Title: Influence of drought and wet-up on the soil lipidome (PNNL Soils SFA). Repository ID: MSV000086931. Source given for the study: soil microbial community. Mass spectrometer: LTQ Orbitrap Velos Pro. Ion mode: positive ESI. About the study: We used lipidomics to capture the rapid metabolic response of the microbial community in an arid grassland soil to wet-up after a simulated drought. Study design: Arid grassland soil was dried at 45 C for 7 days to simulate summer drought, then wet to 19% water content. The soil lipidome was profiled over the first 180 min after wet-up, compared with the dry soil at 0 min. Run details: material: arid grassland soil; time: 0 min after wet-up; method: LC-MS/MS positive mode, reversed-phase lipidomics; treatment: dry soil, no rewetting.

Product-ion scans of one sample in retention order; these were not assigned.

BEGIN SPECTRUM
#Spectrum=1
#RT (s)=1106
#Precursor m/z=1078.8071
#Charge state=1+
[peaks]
- 558.3272; 6
- 591.4391; 4
- 609.4150; 42
- 627.4196; 100
- 628.1932; 3
- 645.4216; 3
- 929.8558; 3
- 947.7679; 6
- 1060.8806; 28
END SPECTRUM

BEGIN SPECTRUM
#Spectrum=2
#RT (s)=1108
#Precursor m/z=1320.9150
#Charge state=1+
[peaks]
- 1017.7869; 14
- 1092.0310; 11
- 1188.7842; 19
- 1262.8832; 12
- 1267.9297; 18
- 1283.9080; 11
- 1288.9492; 11
- 1301.8228; 13
- 1302.8861; 100
- 1303.8665; 15
END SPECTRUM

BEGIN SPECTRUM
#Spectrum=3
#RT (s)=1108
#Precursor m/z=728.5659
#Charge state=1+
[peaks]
- 95.0849; 3
- 109.1008; 3
- 184.0729; 100
- 302.2835; 8
- 303.2871; 7
- 362.3053; 5
- 363.3069; 6
- 551.5000; 14
- 569.5110; 24
- 587.5208; 25
END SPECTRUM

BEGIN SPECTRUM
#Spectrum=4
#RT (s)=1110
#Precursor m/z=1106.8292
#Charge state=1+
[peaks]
- 609.4169; 22
- 610.4164; 49
- 611.4034; 37
- 627.4190; 61
- 628.4160; 100
- 629.3979; 70
- 957.8270; 9
- 975.7969; 9
- 1088.8682; 63
- 1106.8445; 79
END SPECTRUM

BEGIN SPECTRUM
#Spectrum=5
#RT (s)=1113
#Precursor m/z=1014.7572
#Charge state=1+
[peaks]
- 624.6509; 100
- 720.6694; 10
- 738.6584; 5
- 756.6801; 9
- 882.7755; 19
- 898.7739; 3
- 910.7698; 2
- 916.7615; 4
- 978.8105; 10
- 996.8201; 12
END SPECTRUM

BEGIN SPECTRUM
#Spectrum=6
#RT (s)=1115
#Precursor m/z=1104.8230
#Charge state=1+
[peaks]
- 478.2260; 2
- 558.4410; 6
- 591.4368; 6
- 609.4552; 49
- 627.4647; 100
- 955.9443; 3
- 973.8701; 6
- 1086.8843; 25
END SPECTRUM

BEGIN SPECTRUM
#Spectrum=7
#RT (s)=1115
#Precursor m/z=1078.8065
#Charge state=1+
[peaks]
- 558.4186; 4
- 591.4288; 5
- 609.4888; 40
- 627.4256; 100
- 645.4135; 2
- 747.6024; 2
- 765.7069; 2
- 929.8141; 2
- 947.8037; 4
- 1060.9138; 27
END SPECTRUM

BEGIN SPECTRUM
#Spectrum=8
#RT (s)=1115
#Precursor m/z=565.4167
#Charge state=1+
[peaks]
- 311.3113; 5
- 357.2117; 100
- 361.2739; 5
- 425.2209; 8
- 469.3460; 22
- 497.3375; 16
- 509.2920; 6
- 546.5151; 13
- 547.4928; 91
- 548.4900; 5
END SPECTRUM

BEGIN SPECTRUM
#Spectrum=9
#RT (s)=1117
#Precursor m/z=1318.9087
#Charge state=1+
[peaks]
- 438.9260; 22
- 549.2597; 23
- 681.2320; 28
- 928.6110; 23
- 939.7976; 22
- 1017.9719; 22
- 1051.7721; 22
- 1161.6898; 25
- 1288.0204; 36
- 1300.9451; 100
END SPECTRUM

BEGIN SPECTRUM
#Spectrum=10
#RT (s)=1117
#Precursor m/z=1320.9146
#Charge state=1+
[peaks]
- 441.2152; 13
- 737.7771; 18
- 813.7828; 14
- 826.4888; 16
- 1015.6983; 16
- 1034.8949; 15
- 1278.0696; 12
- 1285.0974; 26
- 1302.8693; 100
- 1303.8203; 29
END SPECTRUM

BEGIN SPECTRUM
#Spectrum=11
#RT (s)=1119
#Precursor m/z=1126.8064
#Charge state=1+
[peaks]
- 592.5162; 5
- 625.4208; 6
- 643.4674; 43
- 661.4471; 100
- 662.1553; 4
- 679.5257; 3
- 961.7955; 3
- 1108.9006; 20
END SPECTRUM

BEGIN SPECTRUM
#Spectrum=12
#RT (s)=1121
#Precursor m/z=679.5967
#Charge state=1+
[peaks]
- 184.0137; 5
- 338.2653; 100
- 339.2833; 7
- 356.2521; 5
- 366.3194; 11
- 397.3829; 20
- 524.5477; 4
- 620.5613; 6
- 660.6911; 8
- 661.6521; 29
END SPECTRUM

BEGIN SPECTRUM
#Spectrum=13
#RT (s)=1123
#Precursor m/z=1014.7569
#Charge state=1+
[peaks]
- 624.6132; 100
- 720.6204; 10
- 738.6375; 6
- 740.7484; 2
- 756.7098; 8
- 882.7816; 18
- 898.7148; 3
- 916.6848; 4
- 978.8063; 11
- 996.7988; 12
END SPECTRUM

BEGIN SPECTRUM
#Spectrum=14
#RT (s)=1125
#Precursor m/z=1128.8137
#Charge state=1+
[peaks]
- 643.4570; 24
- 644.4197; 50
- 645.4664; 32
- 658.4823; 19
- 661.4781; 49
- 662.4753; 100
- 663.4365; 62
- 676.4658; 26
- 677.4300; 20
- 1110.8939; 73
END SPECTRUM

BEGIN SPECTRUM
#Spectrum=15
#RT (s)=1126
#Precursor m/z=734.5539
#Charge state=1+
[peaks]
- 184.0730; 76
- 185.0766; 13
- 259.2415; 12
- 276.2680; 100
- 278.2469; 19
- 294.2784; 11
- 508.4867; 14
- 524.4813; 10
- 536.4811; 26
- 554.4920; 12
END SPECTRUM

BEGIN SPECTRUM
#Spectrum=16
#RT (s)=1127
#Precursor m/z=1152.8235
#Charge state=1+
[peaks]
- 592.3676; 4
- 606.4544; 5
- 625.4476; 4
- 639.4681; 6
- 643.4711; 24
- 657.4142; 58
- 661.3971; 51
- 675.4279; 100
- 987.8098; 4
- 1134.8574; 37
END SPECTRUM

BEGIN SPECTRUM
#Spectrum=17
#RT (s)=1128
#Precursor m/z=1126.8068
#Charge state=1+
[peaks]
- 592.4215; 3
- 625.4149; 4
- 643.4146; 50
- 657.4086; 15
- 661.3850; 100
- 675.3820; 37
- 679.4266; 2
- 943.8817; 3
- 961.7619; 3
- 1108.8203; 22
END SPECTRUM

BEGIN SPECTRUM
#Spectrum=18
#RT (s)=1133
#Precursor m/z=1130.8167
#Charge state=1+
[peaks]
- 535.4799; 6
- 536.5214; 8
- 609.4777; 17
- 627.5129; 33
- 664.5587; 16
- 720.7216; 7
- 832.7239; 27
- 833.7789; 100
- 956.7673; 8
- 1112.8988; 48
END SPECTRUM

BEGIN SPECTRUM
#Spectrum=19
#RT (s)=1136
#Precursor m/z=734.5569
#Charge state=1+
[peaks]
- 184.0014; 100
- 184.9957; 22
- 186.0291; 4
- 456.4301; 4
- 474.3598; 10
- 496.4085; 5
- 536.5125; 6
- 554.5442; 14
- 572.6160; 5
- 716.6529; 5
END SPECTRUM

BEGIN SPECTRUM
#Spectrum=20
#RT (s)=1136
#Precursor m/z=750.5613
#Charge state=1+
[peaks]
- 506.5573; 7
- 619.5838; 13
- 636.5764; 30
- 637.5785; 100
- 690.6909; 8
- 708.6541; 11
- 715.6932; 10
- 731.7347; 14
- 732.7004; 75
- 733.6768; 15
END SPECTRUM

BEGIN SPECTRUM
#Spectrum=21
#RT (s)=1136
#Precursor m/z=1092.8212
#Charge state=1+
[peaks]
- 558.3705; 5
- 609.4127; 37
- 610.5066; 43
- 627.4621; 91
- 628.4519; 100
- 641.5260; 8
- 642.5782; 9
- 944.7444; 5
- 962.7657; 9
- 1075.8613; 47
END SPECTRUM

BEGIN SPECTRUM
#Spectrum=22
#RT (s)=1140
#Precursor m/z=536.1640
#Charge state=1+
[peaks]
- 147.0655; 22
- 149.0446; 28
- 221.0841; 12
- 223.0632; 9
- 281.0505; 100
- 299.0612; 38
- 326.9652; 15
- 341.0174; 16
- 344.9758; 9
- 415.0360; 41
END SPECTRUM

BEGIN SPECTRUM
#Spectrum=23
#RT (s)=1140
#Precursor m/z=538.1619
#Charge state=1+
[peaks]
- 147.0654; 35
- 149.0446; 45
- 281.0505; 87
- 282.0510; 39
- 283.0478; 100
- 299.0609; 31
- 301.0581; 39
- 328.9625; 19
- 343.0146; 21
- 417.0341; 71
END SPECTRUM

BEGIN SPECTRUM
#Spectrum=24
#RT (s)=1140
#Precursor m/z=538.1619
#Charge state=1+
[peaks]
- 281.0714; 11
- 282.0583; 6
- 283.0393; 12
- 504.3499; 7
- 505.1591; 45
- 520.3582; 23
- 521.1439; 100
END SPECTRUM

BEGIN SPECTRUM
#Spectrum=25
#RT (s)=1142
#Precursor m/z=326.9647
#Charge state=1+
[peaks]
- 85.1120; 28
- 167.0883; 24
- 201.1353; 57
- 217.2046; 37
- 229.2151; 62
- 257.3189; 37
- 281.1635; 47
- 285.1660; 93
- 309.0643; 100
- 318.3839; 40
END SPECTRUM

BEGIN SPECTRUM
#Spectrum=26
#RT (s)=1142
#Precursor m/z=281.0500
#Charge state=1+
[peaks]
- 149.1348; 5
- 179.2307; 7
- 185.0755; 6
- 224.1220; 7
- 225.1431; 21
- 246.2922; 15
- 253.1923; 6
- 263.2904; 100
- 264.2076; 16
- 265.1028; 10
END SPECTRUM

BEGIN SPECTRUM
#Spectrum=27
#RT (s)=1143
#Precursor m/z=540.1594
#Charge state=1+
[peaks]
- 147.0653; 28
- 149.0444; 31
- 151.0412; 23
- 281.0506; 27
- 282.0508; 26
- 283.0475; 100
- 284.0479; 31
- 285.0445; 38
- 301.0580; 40
- 419.0317; 58
END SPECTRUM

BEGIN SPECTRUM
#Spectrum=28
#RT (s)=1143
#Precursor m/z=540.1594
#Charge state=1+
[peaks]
- 281.0269; 2
- 282.0461; 3
- 283.0238; 10
- 284.0340; 4
- 285.0009; 5
- 506.1964; 4
- 507.1360; 38
- 523.1066; 100
END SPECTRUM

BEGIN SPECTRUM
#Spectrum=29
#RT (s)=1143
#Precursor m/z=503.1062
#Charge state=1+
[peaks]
- 147.0653; 58
- 149.0445; 72
- 221.0838; 22
- 281.0503; 100
- 299.0611; 38
- 326.9647; 37
- 341.0172; 25
- 344.9758; 21
- 359.0280; 12
- 415.0356; 42
END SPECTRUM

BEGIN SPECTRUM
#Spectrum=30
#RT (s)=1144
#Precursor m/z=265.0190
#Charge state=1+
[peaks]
- 97.0728; 6
- 120.9116; 9
- 141.1661; 7
- 153.1712; 12
- 192.9745; 11
- 204.8310; 19
- 209.0893; 24
- 219.0927; 14
- 229.1222; 20
- 247.0722; 100
END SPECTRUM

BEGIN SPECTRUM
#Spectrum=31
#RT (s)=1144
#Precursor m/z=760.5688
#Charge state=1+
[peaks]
- 184.0727; 100
- 185.0762; 26
- 186.0770; 9
- 498.3769; 10
END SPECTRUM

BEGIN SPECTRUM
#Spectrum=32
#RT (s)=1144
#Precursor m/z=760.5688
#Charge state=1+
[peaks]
- 183.9848; 100
- 184.9926; 32
- 186.0070; 16
- 480.3873; 32
- 481.3660; 8
- 496.4197; 4
- 498.3901; 79
- 499.5140; 9
- 500.4748; 7
- 742.6880; 6
END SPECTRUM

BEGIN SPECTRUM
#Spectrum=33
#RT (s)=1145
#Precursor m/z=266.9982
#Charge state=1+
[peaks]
- 150.1533; 63
- 166.0944; 53
- 205.0045; 53
- 250.9829; 100
- 256.9643; 60
END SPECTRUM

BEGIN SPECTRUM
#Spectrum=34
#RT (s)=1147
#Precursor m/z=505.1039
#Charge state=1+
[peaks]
- 147.0651; 81
- 149.0444; 100
- 221.0831; 34
- 281.0501; 78
- 282.0500; 30
- 283.0475; 93
- 299.0602; 29
- 328.9631; 48
- 343.0146; 29
- 417.0331; 68
END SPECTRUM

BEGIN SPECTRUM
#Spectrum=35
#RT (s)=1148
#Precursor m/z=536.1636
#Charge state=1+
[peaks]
- 147.0654; 23
- 149.0446; 29
- 221.0841; 12
- 223.0631; 9
- 281.0504; 100
- 299.0611; 39
- 326.9651; 14
- 341.0172; 16
- 344.9758; 8
- 415.0358; 42
END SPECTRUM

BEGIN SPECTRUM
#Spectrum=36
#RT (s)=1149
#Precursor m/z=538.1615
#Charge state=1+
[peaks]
- 147.0653; 37
- 149.0445; 46
- 281.0504; 86
- 282.0507; 40
- 283.0476; 100
- 299.0607; 33
- 301.0582; 39
- 328.9623; 21
- 343.0143; 21
- 417.0338; 70
END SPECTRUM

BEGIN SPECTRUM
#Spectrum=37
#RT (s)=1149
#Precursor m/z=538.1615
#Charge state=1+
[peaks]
- 281.0320; 9
- 282.0405; 4
- 283.0104; 11
- 504.1214; 2
- 505.1378; 39
- 519.9327; 2
- 521.1409; 100
END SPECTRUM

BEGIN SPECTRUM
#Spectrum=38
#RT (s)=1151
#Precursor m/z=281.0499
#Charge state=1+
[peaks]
- 95.0860; 11
- 125.0361; 19
- 223.2135; 21
- 225.0818; 23
- 235.2525; 10
- 245.2806; 40
- 256.0170; 13
- 263.2400; 100
- 264.3222; 26
- 266.9345; 13
END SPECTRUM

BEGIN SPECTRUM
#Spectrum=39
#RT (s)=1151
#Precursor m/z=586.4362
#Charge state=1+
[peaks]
- 418.2496; 11
- 474.3116; 100
- 530.3741; 50
- 568.5283; 3
- 586.4377; 8
END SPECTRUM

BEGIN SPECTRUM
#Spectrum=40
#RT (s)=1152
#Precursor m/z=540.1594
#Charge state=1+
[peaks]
- 147.0652; 27
- 149.0444; 29
- 151.0410; 21
- 281.0503; 28
- 282.0508; 31
- 283.0474; 100
- 284.0481; 36
- 285.0448; 41
- 301.0579; 43
- 419.0317; 55
END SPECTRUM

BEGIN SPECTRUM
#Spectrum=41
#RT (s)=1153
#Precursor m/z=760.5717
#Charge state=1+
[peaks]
- 184.0731; 100
- 185.0766; 25
- 186.0774; 9
- 496.3633; 3
- 500.3941; 3
END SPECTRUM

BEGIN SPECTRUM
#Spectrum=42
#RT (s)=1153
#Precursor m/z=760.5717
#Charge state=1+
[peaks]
- 183.9856; 100
- 184.9599; 28
- 186.0335; 11
- 393.3118; 7
- 496.3437; 13
- 498.3855; 9
- 500.3873; 14
- 536.3692; 19
- 635.5942; 9
- 742.6138; 10
END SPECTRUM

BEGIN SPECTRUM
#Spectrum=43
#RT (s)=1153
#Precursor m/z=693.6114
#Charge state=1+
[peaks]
- 184.0363; 19
- 352.2959; 100
- 353.2851; 8
- 366.3017; 9
- 370.2975; 5
- 380.3170; 6
- 411.3667; 21
- 634.5933; 5
- 674.7007; 6
- 675.6918; 11
END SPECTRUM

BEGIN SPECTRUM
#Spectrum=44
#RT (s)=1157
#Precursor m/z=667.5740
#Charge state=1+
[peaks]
- 250.1071; 10
- 324.2029; 12
- 386.3529; 10
- 401.2934; 10
- 403.3315; 13
- 631.5392; 9
- 632.6675; 15
- 648.7856; 19
- 649.6188; 100
- 650.5455; 79
END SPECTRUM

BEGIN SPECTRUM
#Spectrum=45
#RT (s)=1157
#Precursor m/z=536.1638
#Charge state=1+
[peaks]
- 147.0654; 22
- 149.0446; 28
- 221.0840; 13
- 223.0631; 8
- 281.0504; 100
- 299.0611; 37
- 326.9654; 14
- 341.0172; 15
- 344.9757; 8
- 415.0359; 40
END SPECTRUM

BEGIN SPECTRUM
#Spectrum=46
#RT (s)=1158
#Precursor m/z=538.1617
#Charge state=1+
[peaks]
- 147.0653; 38
- 149.0445; 43
- 281.0502; 79
- 282.0508; 38
- 283.0476; 100
- 299.0609; 34
- 301.0581; 36
- 328.9625; 18
- 343.0146; 20
- 417.0340; 69
END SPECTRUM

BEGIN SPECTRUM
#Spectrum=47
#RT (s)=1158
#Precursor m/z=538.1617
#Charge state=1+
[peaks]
- 280.9865; 8
- 282.0488; 3
- 282.9672; 11
- 504.0924; 3
- 505.0691; 36
- 521.0740; 100
END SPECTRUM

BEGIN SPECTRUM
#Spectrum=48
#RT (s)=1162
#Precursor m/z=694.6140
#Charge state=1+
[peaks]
- 116.0702; 7
- 184.0730; 11
- 350.2682; 11
- 351.2716; 4
- 352.2841; 15
- 353.2873; 5
- 366.2997; 8
- 380.3154; 8
- 411.3572; 3
- 694.6161; 100
END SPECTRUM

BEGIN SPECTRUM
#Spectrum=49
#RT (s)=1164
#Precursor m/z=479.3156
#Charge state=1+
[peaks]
- 395.0671; 3
- 408.4150; 9
- 409.2532; 3
- 423.2236; 6
- 443.5041; 16
- 447.4019; 74
- 460.5645; 17
- 461.4376; 100
- 462.4196; 12
- 465.3946; 12
END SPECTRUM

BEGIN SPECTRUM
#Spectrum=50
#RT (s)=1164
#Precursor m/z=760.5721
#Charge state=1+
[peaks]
- 124.9994; 2
- 184.0729; 100
- 185.0765; 23
- 186.0772; 9
- 496.3621; 3
- 498.3781; 4
- 500.3936; 2
END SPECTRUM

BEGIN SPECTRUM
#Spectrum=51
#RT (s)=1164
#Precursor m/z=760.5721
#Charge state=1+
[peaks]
- 183.9971; 100
- 185.0095; 24
- 186.0119; 8
- 480.3802; 8
- 496.4023; 13
- 498.4063; 21
- 500.3702; 8
- 536.4157; 13
- 635.6078; 8
- 742.7716; 20
END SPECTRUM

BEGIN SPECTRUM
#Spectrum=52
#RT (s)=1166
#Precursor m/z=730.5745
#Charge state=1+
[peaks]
- 184.0082; 45
- 575.5314; 100
- 711.6737; 4
- 712.6417; 10
END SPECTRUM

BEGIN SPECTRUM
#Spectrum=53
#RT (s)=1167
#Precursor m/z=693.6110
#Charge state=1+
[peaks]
- 116.0702; 4
- 184.0729; 23
- 185.0764; 3
- 350.2679; 19
- 352.2841; 2
- 366.2994; 3
- 368.2785; 1
- 380.3153; 4
- 409.3416; 5
- 693.6125; 100
END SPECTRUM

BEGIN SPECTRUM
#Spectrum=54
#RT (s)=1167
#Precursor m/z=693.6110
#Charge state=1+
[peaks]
- 184.0206; 38
- 350.2760; 100
- 351.2498; 12
- 352.3026; 12
- 366.3042; 19
- 368.2937; 7
- 380.3473; 25
- 409.3383; 24
- 538.5396; 10
- 675.6260; 9
END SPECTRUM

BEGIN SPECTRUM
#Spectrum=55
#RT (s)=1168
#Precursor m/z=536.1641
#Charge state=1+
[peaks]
- 147.0653; 24
- 149.0445; 29
- 221.0838; 12
- 223.0631; 8
- 281.0503; 100
- 299.0609; 37
- 326.9651; 16
- 341.0169; 15
- 344.9756; 9
- 415.0356; 33
END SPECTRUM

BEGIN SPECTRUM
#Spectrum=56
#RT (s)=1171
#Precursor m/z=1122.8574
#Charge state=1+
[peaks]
- 558.4297; 23
- 559.4177; 18
- 669.6180; 29
- 687.6680; 51
- 719.6312; 100
- 751.6736; 94
- 783.0964; 17
- 783.8250; 81
- 1104.9399; 42
- 1122.8623; 86
END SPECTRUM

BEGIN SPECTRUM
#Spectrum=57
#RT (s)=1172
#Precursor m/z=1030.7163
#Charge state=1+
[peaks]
- 336.1581; 24
- 354.2458; 6
- 468.1975; 100
- 486.2028; 31
- 738.5695; 7
- 770.4977; 7
- 892.6621; 9
- 894.6990; 7
- 898.7907; 28
- 1012.8459; 20
END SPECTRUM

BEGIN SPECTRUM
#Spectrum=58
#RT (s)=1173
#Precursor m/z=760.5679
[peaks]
- 183.9841; 89
- 185.0383; 18
- 186.0284; 9
- 480.3634; 46
- 481.4610; 5
- 498.3489; 100
- 499.3398; 23
- 619.6813; 18
- 742.6938; 31
- 743.5715; 5
END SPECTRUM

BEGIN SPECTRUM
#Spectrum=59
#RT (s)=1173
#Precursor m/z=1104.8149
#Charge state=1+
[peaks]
- 1104.2111; 26
- 1104.9191; 100
END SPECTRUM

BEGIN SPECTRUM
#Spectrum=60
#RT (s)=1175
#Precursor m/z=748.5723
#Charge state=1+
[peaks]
- 184.0248; 100
- 185.0433; 31
- 186.0640; 10
- 468.3896; 5
- 486.4576; 14
- 498.4392; 11
- 593.5795; 10
- 706.7803; 24
- 729.8863; 6
- 730.7307; 37
END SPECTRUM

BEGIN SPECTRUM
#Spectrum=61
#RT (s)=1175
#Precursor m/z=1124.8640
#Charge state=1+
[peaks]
- 671.8257; 30
- 688.8928; 41
- 689.6955; 57
- 719.7573; 50
- 721.7037; 87
- 752.7973; 33
- 753.6207; 36
- 784.6612; 48
- 1089.0078; 41
- 1106.9351; 100
END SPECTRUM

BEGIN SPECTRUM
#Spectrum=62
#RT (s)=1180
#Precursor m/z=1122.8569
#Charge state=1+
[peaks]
- 558.3542; 70
- 559.4592; 37
- 661.4783; 22
- 669.7197; 47
- 687.6365; 45
- 719.6845; 100
- 751.6282; 83
- 752.7587; 15
- 783.7521; 77
- 1104.9280; 66
END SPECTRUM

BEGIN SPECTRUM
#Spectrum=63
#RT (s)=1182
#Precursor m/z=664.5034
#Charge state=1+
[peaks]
- 136.0615; 100
- 137.0649; 26
- 664.5034; 68
END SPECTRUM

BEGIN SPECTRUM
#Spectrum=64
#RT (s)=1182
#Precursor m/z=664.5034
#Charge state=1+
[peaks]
- 136.0187; 100
- 137.0010; 39
- 138.0345; 4
- 383.3601; 6
- 456.4193; 4
- 591.6247; 21
- 608.4864; 12
- 628.7441; 10
- 645.6982; 12
- 646.6738; 82
END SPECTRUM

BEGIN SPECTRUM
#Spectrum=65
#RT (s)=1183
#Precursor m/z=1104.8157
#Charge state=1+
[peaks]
- 1104.2296; 24
- 1104.9337; 100
END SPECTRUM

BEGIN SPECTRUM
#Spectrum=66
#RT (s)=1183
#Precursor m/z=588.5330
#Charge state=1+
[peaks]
- 531.4597; 12
- 532.3532; 5
- 534.6057; 6
- 551.7432; 5
- 552.4988; 16
- 569.5137; 38
- 570.5193; 100
- 571.5457; 7
END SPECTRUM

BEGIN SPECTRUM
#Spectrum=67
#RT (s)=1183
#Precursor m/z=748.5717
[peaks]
- 184.0729; 100
- 185.0765; 24
- 186.0772; 10
- 486.3784; 2
- 498.3782; 3
END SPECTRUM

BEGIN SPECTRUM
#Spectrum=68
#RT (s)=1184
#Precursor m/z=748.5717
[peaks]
- 183.9641; 100
- 184.9726; 26
- 185.9964; 12
- 468.3783; 10
- 480.3693; 11
- 486.4397; 19
- 498.3326; 39
- 586.4852; 5
- 593.4866; 4
- 730.6981; 20
END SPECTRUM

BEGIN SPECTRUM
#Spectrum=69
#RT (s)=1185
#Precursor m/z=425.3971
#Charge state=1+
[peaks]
- 95.1210; 15
- 97.0883; 13
- 109.1455; 13
- 111.1341; 13
- 123.0499; 11
- 125.0459; 8
- 333.2926; 17
- 351.2974; 19
- 369.3252; 100
- 407.4140; 43
END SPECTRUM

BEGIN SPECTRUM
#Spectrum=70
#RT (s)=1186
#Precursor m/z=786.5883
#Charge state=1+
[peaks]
- 184.0132; 100
- 185.0195; 27
- 186.0115; 9
- 651.6884; 2
- 750.7812; 7
- 768.6874; 21
END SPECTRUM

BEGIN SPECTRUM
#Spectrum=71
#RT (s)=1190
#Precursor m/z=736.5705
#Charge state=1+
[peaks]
- 184.0728; 40
- 259.2412; 13
- 276.2678; 100
- 280.2624; 39
- 294.2783; 11
- 376.3199; 16
- 510.5019; 19
- 526.4966; 15
- 538.4963; 38
- 556.5074; 16
END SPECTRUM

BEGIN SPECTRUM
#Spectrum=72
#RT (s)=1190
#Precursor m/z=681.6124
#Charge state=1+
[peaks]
- 338.2405; 29
- 339.2350; 3
- 356.2815; 2
- 366.3582; 2
- 380.4117; 2
- 397.3128; 6
- 622.6224; 2
- 662.8701; 2
- 663.6861; 6
- 681.6212; 100
END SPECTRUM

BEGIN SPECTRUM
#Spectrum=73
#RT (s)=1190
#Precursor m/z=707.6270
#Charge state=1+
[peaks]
- 116.0702; 4
- 184.0729; 10
- 185.0764; 1
- 366.2995; 27
- 367.3024; 2
- 378.2984; 1
- 384.3096; 2
- 425.3727; 6
- 707.6283; 100
END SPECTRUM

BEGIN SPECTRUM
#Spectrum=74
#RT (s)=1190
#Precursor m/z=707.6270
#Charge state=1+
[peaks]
- 184.0253; 12
- 366.3213; 100
- 367.3196; 11
- 384.3648; 6
- 425.4369; 23
- 426.4457; 3
- 566.6006; 3
- 648.6462; 5
- 688.7344; 2
- 689.7097; 7
END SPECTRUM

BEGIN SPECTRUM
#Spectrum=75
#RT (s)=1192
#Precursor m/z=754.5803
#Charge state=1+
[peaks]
- 104.1064; 6
- 184.0727; 100
- 326.3388; 4
- 613.5223; 3
- 704.6567; 3
- 718.6694; 4
- 722.6659; 8
- 736.6787; 19
END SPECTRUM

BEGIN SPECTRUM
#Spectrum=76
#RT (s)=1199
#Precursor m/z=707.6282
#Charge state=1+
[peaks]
- 166.1171; 6
- 366.3289; 100
- 367.3219; 18
- 377.3308; 12
- 378.3173; 10
- 384.3251; 5
- 395.3412; 6
- 406.3442; 10
- 425.4307; 24
- 689.6763; 13
END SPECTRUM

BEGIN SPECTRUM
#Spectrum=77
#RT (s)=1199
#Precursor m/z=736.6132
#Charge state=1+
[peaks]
- 184.0729; 21
- 236.1486; 5
- 276.2679; 13
- 280.2625; 5
- 454.3517; 5
- 472.3619; 24
- 482.3826; 5
- 500.3933; 27
- 538.4968; 5
- 736.6064; 100
END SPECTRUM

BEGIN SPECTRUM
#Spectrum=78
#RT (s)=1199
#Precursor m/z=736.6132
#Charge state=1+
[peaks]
- 368.4057; 22
- 369.3931; 16
- 454.3854; 33
- 472.4126; 81
- 482.4380; 36
- 500.4144; 100
- 501.3998; 22
- 538.5515; 37
- 556.5505; 62
- 574.5649; 24
END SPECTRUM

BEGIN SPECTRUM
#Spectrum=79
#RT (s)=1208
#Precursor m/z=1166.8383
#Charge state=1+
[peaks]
- 592.3318; 4
- 625.4146; 7
- 643.4203; 50
- 657.4178; 5
- 661.3879; 100
- 662.0785; 3
- 675.4045; 8
- 679.4378; 2
- 1001.7867; 5
- 1148.8986; 22
END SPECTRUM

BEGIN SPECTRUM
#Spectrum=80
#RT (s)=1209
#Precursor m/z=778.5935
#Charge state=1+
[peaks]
- 183.9837; 100
- 456.3690; 16
- 457.4338; 6
- 506.4172; 2
- 524.4437; 7
- 719.4419; 3
- 746.4942; 4
- 759.7084; 8
- 760.6617; 18
- 761.5739; 2
END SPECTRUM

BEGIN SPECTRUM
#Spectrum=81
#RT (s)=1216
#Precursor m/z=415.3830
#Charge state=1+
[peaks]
- 97.1047; 9
- 109.0467; 7
- 110.0632; 4
- 242.1577; 6
- 256.1554; 7
- 284.2204; 6
- 298.2272; 6
- 316.3105; 4
- 396.3623; 100
- 397.3494; 62
END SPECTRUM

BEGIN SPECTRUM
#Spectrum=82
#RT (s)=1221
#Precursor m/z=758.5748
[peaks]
- 184.0190; 11
- 188.0315; 5
- 206.0067; 100
- 456.3564; 8
- 530.4334; 6
- 535.5553; 6
- 589.5816; 7
- 671.6237; 3
- 739.7609; 3
- 740.6824; 10
END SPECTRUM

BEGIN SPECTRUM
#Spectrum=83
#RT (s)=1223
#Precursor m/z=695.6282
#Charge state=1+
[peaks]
- 338.2946; 5
- 366.3689; 100
- 367.3703; 8
- 384.3622; 6
- 394.3989; 9
- 425.4625; 22
- 636.6551; 4
- 659.7411; 3
- 676.7406; 11
- 677.7020; 27
END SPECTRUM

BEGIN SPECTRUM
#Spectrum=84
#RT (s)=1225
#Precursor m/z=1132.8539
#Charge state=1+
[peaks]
- 478.3230; 2
- 496.3367; 2
- 558.4373; 5
- 591.4012; 6
- 609.4246; 47
- 627.4290; 100
- 645.4044; 3
- 1001.9296; 5
- 1114.9019; 26
END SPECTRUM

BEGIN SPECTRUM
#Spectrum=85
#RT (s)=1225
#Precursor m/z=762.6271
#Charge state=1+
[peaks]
- 184.0130; 16
- 480.4109; 35
- 482.4228; 35
- 498.4363; 75
- 499.4416; 8
- 500.4328; 100
- 501.4220; 10
- 720.7272; 8
- 743.6917; 6
- 744.6823; 12
END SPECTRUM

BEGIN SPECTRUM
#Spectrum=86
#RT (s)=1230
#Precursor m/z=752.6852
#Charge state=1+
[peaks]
- 425.4329; 16
- 495.4417; 8
- 717.7390; 27
- 734.8046; 10
- 735.7292; 100
- 736.4081; 3
END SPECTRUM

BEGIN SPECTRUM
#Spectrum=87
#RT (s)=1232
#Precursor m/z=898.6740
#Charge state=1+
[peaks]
- 232.0759; 5
- 318.1233; 2
- 336.1304; 100
- 354.1126; 42
- 607.3454; 3
- 880.7220; 19
END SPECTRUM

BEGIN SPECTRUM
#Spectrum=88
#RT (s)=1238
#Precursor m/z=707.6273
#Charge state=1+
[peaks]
- 184.0173; 10
- 352.2839; 6
- 366.2985; 100
- 367.2881; 11
- 384.3202; 5
- 425.3958; 23
- 552.5883; 8
- 648.6220; 4
- 688.7007; 5
- 689.6742; 10
END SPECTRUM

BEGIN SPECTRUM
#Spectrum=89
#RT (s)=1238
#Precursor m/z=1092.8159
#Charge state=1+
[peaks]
- 1091.8179; 12
- 1092.1942; 1
- 1092.2944; 1
- 1092.3983; 1
- 1092.8148; 100
- 1093.2371; 1
END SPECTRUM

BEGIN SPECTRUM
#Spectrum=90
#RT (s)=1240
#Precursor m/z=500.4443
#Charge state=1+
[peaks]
- 163.1386; 6
- 191.1637; 9
- 231.1943; 5
- 273.3038; 5
- 447.4497; 8
- 455.4488; 27
- 464.4626; 9
- 465.5134; 8
- 482.3997; 100
- 483.4710; 14
END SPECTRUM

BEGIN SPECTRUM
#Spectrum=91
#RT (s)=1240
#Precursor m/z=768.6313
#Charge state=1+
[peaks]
- 144.1014; 1
- 184.0729; 17
- 236.1485; 4
- 454.3514; 4
- 482.3835; 4
- 487.3733; 3
- 500.3934; 41
- 504.3882; 10
- 736.6061; 7
- 768.6353; 100
END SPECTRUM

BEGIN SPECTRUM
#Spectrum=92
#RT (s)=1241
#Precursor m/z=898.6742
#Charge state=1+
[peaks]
- 232.0286; 5
- 336.1108; 100
- 354.1469; 43
- 607.3489; 6
- 880.6924; 17
END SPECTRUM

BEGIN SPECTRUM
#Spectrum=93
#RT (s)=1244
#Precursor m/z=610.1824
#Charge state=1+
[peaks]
- 147.0654; 8
- 149.0446; 10
- 221.0841; 34
- 266.9987; 18
- 281.0505; 24
- 285.0090; 15
- 299.0612; 9
- 355.0693; 100
- 400.9841; 16
- 415.0359; 10
END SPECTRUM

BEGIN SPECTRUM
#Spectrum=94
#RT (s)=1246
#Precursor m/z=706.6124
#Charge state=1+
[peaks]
- 184.0130; 62
- 366.3086; 100
- 425.4196; 22
- 550.6351; 12
- 551.5790; 50
- 563.5229; 6
- 564.6052; 24
- 565.5587; 54
- 687.7318; 13
- 688.6904; 32
END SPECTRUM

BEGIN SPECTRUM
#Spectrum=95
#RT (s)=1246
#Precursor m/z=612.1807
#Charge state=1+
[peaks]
- 149.0446; 15
- 221.0839; 38
- 223.0804; 16
- 266.9987; 16
- 281.0503; 21
- 283.0476; 17
- 355.0692; 61
- 356.0699; 37
- 357.0670; 100
- 402.9817; 20
END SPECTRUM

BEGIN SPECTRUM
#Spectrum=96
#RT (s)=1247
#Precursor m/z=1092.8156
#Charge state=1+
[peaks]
- 1092.1050; 20
- 1092.8865; 100
END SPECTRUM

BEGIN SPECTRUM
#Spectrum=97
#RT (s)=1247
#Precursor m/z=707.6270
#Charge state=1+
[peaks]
- 116.0702; 11
- 132.1016; 1
- 322.3093; 1
- 338.2688; 3
- 366.2997; 53
- 367.3025; 16
- 384.3096; 2
- 425.3729; 12
- 426.3766; 4
- 707.6288; 100
END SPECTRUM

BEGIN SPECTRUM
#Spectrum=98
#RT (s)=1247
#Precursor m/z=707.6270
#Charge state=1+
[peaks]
- 338.3109; 5
- 366.3511; 100
- 367.3431; 27
- 384.3208; 5
- 425.4252; 24
- 426.4306; 6
- 648.6767; 5
- 649.6602; 2
- 689.7686; 2
- 690.7001; 9
END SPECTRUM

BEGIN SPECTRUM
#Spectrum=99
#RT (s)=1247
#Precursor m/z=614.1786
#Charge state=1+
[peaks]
- 221.0838; 27
- 223.0803; 27
- 268.9955; 16
- 283.0475; 22
- 355.0692; 20
- 356.0696; 26
- 357.0669; 100
- 358.0670; 46
- 359.0648; 63
- 404.9794; 16
END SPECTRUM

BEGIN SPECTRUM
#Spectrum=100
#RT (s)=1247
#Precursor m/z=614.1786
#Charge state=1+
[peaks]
- 283.0070; 5
- 355.0790; 19
- 356.1088; 26
- 357.0476; 100
- 358.0704; 49
- 359.0425; 68
- 373.0646; 5
- 375.1390; 4
- 581.1490; 11
- 596.9993; 8
END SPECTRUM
